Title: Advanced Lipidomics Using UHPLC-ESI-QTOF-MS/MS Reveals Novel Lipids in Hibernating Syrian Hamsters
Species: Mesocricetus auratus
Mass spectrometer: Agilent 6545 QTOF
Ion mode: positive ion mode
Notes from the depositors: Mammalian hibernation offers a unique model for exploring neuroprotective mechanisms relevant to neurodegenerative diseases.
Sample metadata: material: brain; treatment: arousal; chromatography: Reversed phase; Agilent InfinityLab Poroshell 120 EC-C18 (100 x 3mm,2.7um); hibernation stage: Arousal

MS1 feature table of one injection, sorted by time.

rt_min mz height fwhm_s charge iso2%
11.77 579.537 2.8e3 4 - -
11.77 644.494 1.9e3 428 1 -
11.77 172.115 1.2e3 54 - -
11.77 525.498 1.0e3 9 - -
11.77 684.566 1.0e3 10 - -
11.77 448.350 8.9e2 11 - -
11.77 552.485 8.8e2 7 - -
11.79 668.561 5.8e3 5 - -
11.79 419.352 5.6e3 5 - -
11.79 906.557 4.1e3 5 - -
11.79 531.477 3.4e3 4 - -
11.79 408.368 2.9e3 430 1 -
11.79 793.632 2.5e3 4 - -
11.79 779.652 2.2e3 6 - -
11.79 768.589 2.1e3 13 - -
11.79 673.521 2.0e3 4 - -
11.79 605.549 1.8e3 4 - -
11.79 367.323 1.7e3 4 - -
11.79 910.550 1.5e3 17 - -
11.79 105.029 1.4e3 15 - -
11.79 571.431 1.4e3 18 - -
11.79 327.202 1.2e3 14 - -
11.79 509.497 9.9e2 11 - -
11.79 196.181 9.4e2 6 - -
11.80 570.458 4.6e3 417 1 -
11.80 823.569 4.2e3 4 - -
11.80 483.409 2.7e3 422 - -
11.80 380.337 2.1e3 426 - -
11.80 527.435 2.1e3 357 - -
11.80 465.362 2.0e3 422 - -
11.80 623.566 2.0e3 7 - -
11.80 333.335 1.5e3 421 - -
11.80 242.284 1.3e3 35 - -
11.80 421.361 1.1e3 44 - -
11.82 794.603 3.6e3 3 - -
11.82 972.735 3.0e3 4 - -
11.82 649.517 2.6e3 6 - -
11.82 494.566 1.7e3 25 - -
11.82 571.540 1.5e3 4 - -
11.82 642.592 1.4e3 16 - -
11.82 667.601 1.3e3 12 - -
11.82 636.566 1.3e3 6 - -
11.82 435.379 1.3e3 48 - -
11.84 872.727 5.5e3 4 - -
11.84 869.682 5.4e3 6 1 -
11.84 771.643 2.8e3 20 - -
11.84 447.346 2.7e3 26 - -
11.84 685.584 2.2e3 4 - -
11.84 659.406 2.0e3 4 - -
11.84 651.534 1.8e3 4 - -
11.84 699.594 1.2e3 23 - -
11.85 714.588 1.9e3 35 - -
11.85 786.602 1.8e3 6 - -
11.85 564.430 1.3e3 15 - -
11.85 699.552 1.3e3 23 - -
11.87 551.504 3.9e3 5 - -
11.87 586.540 3.8e3 4 - -
11.87 924.716 2.6e3 4 - -
11.87 713.569 1.7e3 25 - -
11.87 734.573 1.7e3 16 - -
11.89 904.646 3.8e3 5 1 -
11.89 870.638 3.6e3 6 1 -
11.89 531.408 3.3e3 24 - -
11.89 946.656 2.9e3 5 1 -
11.89 591.496 2.7e3 4 - -
11.89 739.626 2.4e3 37 1 -
11.89 742.614 2.2e3 25 - -
11.89 700.569 1.5e3 27 - -
11.89 672.528 1.4e3 87 - -
11.90 313.274 3.6e3 5 - -
11.90 882.566 3.1e3 27 1 -
11.90 339.289 2.9e3 5 - -
11.90 856.732 2.9e3 4 - -
11.90 729.626 2.7e3 6 - -
11.90 523.511 2.7e3 16 1 -
11.90 636.639 2.5e3 6 - -
11.90 933.637 2.5e3 5 - -
11.90 653.580 2.4e3 7 - -
11.90 906.619 2.2e3 5 - -
11.90 513.420 1.6e3 423 - -
11.90 823.513 1.6e3 19 1 -
11.90 880.606 1.5e3 12 - -
11.90 544.454 1.2e3 11 - -
11.90 1012.664 1.2e3 6 - -
11.90 776.564 1.1e3 5 - -
11.90 547.399 9.9e2 11 - -
11.92 522.597 5.5e3 22 1 -
11.92 688.592 3.6e3 4 1 -
11.92 826.569 2.1e3 8 - -
11.92 439.382 2.1e3 422 - -
11.92 682.627 1.8e3 27 - -
11.92 666.463 1.4e3 24 - -
11.92 558.434 1.2e3 64 - -
11.92 655.603 1.2e3 12 - -
11.94 602.586 6.5e3 5 1 -
11.94 659.508 1.7e3 10 - -
11.94 601.474 1.2e3 144 - -
11.94 725.522 1.2e3 9 - -
11.95 624.610 4.2e3 4 1 -
11.95 858.623 3.2e3 8 1 -
